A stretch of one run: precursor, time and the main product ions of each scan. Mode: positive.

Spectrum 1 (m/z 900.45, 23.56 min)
547.047	73
467.205	113
457.939	36
452.935	49
452.891	46
445.222	131
439.927	24
435.925	76
434.922	999
432.884	34
417.914	63
416.911	814
390.932	47
363.311	31
354.965	31
336.954	64
333.098	153
315.089	29
272.960	33
220.973	166
202.962	122
198.991	160
184.073	64
113.133	28
71.086	111

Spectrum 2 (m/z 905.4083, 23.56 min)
905.407	95
794.276	44
793.275	122
788.777	154
787.777	126
786.768	65
749.285	48
681.156	75
663.141	54
637.166	79
569.030	44
551.019	45
525.038	88
501.182	90
484.180	69
483.179	462
481.049	89
468.207	56
467.205	999
438.909	59
385.293	63
368.923	89
312.363	79
284.295	74
242.284	55
198.991	76
184.074	374
71.086	59

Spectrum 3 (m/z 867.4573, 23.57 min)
445.223	56
418.945	48
334.101	30
333.098	305
315.087	62
235.131	33
221.975	30
220.973	999
203.965	27
202.962	753
184.073	45

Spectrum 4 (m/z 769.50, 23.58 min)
597.485	55
580.527	35
579.527	101
578.524	27
577.520	25
576.509	38
575.504	87
283.264	23
241.155	27
196.007	22
195.003	999
184.073	88
177.112	40
133.086	108
117.091	21
97.102	21
95.086	22
89.060	156
85.102	34
72.082	46
71.087	47
57.071	38

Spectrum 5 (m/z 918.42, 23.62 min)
565.019	62
470.904	144
453.896	89
452.894	999
451.895	36
450.894	59
435.884	48
434.883	522
433.883	40
432.884	85
372.935	42
354.926	31
184.073	54
89.060	26
71.086	26

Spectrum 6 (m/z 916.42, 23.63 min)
531.259	23
468.904	50
451.896	130
450.894	832
449.897	249
433.885	121
432.883	999
431.885	299
414.867	20
352.927	127
351.926	27
334.916	21
299.258	28
195.002	94
184.073	122
133.087	31
89.060	20
71.086	69

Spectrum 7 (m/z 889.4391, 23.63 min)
665.177	29
468.208	190
467.205	999
355.080	97
184.073	244
92.041	22

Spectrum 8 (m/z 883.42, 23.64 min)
531.067	73
467.207	36
452.930	38
445.223	135
441.956	27
436.954	293
435.924	43
434.921	952
418.944	732
417.912	37
416.911	999
400.934	201
390.932	27
372.923	22
354.964	94
336.954	175
333.099	311
315.089	37
272.959	97
220.973	636
202.962	443
198.991	27
184.073	263
145.122	23
86.097	31
73.066	166
72.082	23
71.086	115

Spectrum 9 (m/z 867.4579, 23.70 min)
445.222	49
418.944	66
400.934	36
334.102	38
333.098	283
315.086	62
235.131	33
221.976	41
220.973	999
202.962	730
184.073	122
86.097	32
71.086	35

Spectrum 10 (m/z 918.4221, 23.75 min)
565.021	43
547.011	25
470.905	125
453.897	78
452.894	999
451.898	60
450.893	88
435.887	41
434.883	507
433.885	56
432.881	94
372.937	28
354.926	42
184.073	78
89.060	36
86.097	64
72.082	28
71.086	36
70.066	31

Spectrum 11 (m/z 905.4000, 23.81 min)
905.403	999
806.788	81
794.279	227
793.279	637
788.779	166
787.771	100
786.764	73
750.294	63
749.285	239
682.161	67
681.151	296
663.144	106
638.172	39
637.165	188
593.174	42
569.027	77
551.022	106
525.039	132
501.181	118
487.232	72
483.179	274
481.048	107
467.206	668
438.911	96
420.904	72
368.922	71
284.294	62
184.073	549

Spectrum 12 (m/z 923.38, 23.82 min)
923.382	269
844.775	83
826.758	180
826.565	160
825.542	222
812.259	313
811.252	597
700.132	230
699.127	812
681.117	283
655.136	76
587.001	600
568.989	464
543.013	72
483.180	180
474.880	222
467.205	268
458.887	72
456.877	721
455.887	75
454.881	75
439.878	76
438.877	180
434.922	102
416.911	93
313.275	98
184.073	999
136.076	79

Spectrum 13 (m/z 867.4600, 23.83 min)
445.225	59
418.944	24
334.101	24
333.098	337
315.087	55
221.976	44
220.973	999
202.962	826
184.074	147
86.097	133
72.082	50
70.066	34

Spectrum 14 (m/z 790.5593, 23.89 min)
694.482	426
693.477	999
618.551	112
617.536	99
602.523	311
601.521	705
601.433	39
339.290	131
337.274	106
263.238	35
198.976	27
185.078	37
184.074	945
133.086	82
120.081	39
109.102	71
95.086	97
89.060	109
87.045	34
86.097	205
84.045	31
83.086	34
81.071	40
73.029	30
72.082	111
70.066	88
67.055	31
57.071	37

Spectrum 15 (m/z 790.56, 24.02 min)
694.477	349
693.476	999
618.533	34
617.541	130
608.258	34
602.522	302
601.521	619
601.432	36
339.290	146
337.274	49
263.236	35
198.974	45
185.077	47
184.074	932
169.133	36
133.086	56
123.117	42
120.082	42
110.072	135
109.102	49
92.049	48
89.060	123
86.097	269
84.045	55
81.071	41
72.082	148
71.086	51
70.066	143

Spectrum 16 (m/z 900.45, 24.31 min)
890.472	30
831.563	23
821.238	29
737.438	21
713.258	25
659.168	89
548.052	25
547.046	179
467.205	42
452.934	75
450.894	43
445.225	105
435.925	85
434.922	999
432.885	34
417.916	33
416.911	579
390.931	21
336.956	25
333.098	33
262.191	21
201.124	21
184.074	80
169.133	20
136.076	101
129.102	46

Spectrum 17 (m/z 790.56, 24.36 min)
694.479	316
693.477	999
671.015	53
618.539	63
602.525	118
601.519	418
437.464	66
339.353	64
184.073	942
136.076	83
133.086	78
129.103	67
120.081	124
110.072	95
102.055	77
86.097	477
84.082	112
84.045	218
72.082	360
70.066	274

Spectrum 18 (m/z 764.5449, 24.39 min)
576.507	431
575.504	999
467.206	24
265.253	68
237.221	77
184.074	109
135.117	51
129.103	21
123.117	26
121.101	20
120.081	43
109.102	53
102.055	25
97.102	40
95.086	28
86.097	108
81.071	62
72.082	68
70.066	28
69.071	60
67.055	22

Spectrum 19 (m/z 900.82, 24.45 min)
839.384	73
834.416	61
643.289	50
590.572	54
547.047	238
545.112	49
467.207	200
445.220	74
435.926	79
434.922	999
416.912	603
370.332	41
333.098	76
239.266	36
220.972	41
205.098	32
204.915	44
197.128	72
184.073	57
180.067	33
169.134	65
168.158	42
159.075	39
156.078	34
136.076	58
129.102	106

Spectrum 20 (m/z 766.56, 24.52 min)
578.521	319
577.519	999
576.507	392
467.203	38
374.723	32
339.286	66
319.684	28
265.253	50
192.792	32
184.073	373
129.103	45
120.081	60
110.072	42
95.087	58
92.048	163
86.097	265
84.045	44
81.071	30
72.082	114
70.066	67
69.071	46

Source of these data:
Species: Nostoc punctiforme
Mass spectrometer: Q Exactive
Study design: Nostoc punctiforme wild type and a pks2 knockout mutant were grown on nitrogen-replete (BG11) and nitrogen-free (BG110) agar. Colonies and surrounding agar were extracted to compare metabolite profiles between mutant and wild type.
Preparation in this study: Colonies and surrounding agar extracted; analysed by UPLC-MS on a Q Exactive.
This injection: strain: ATCC 29133 (PCC 73102); genotype: pks2 knockout
Data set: Nostoc punctiforme ATCC 29133
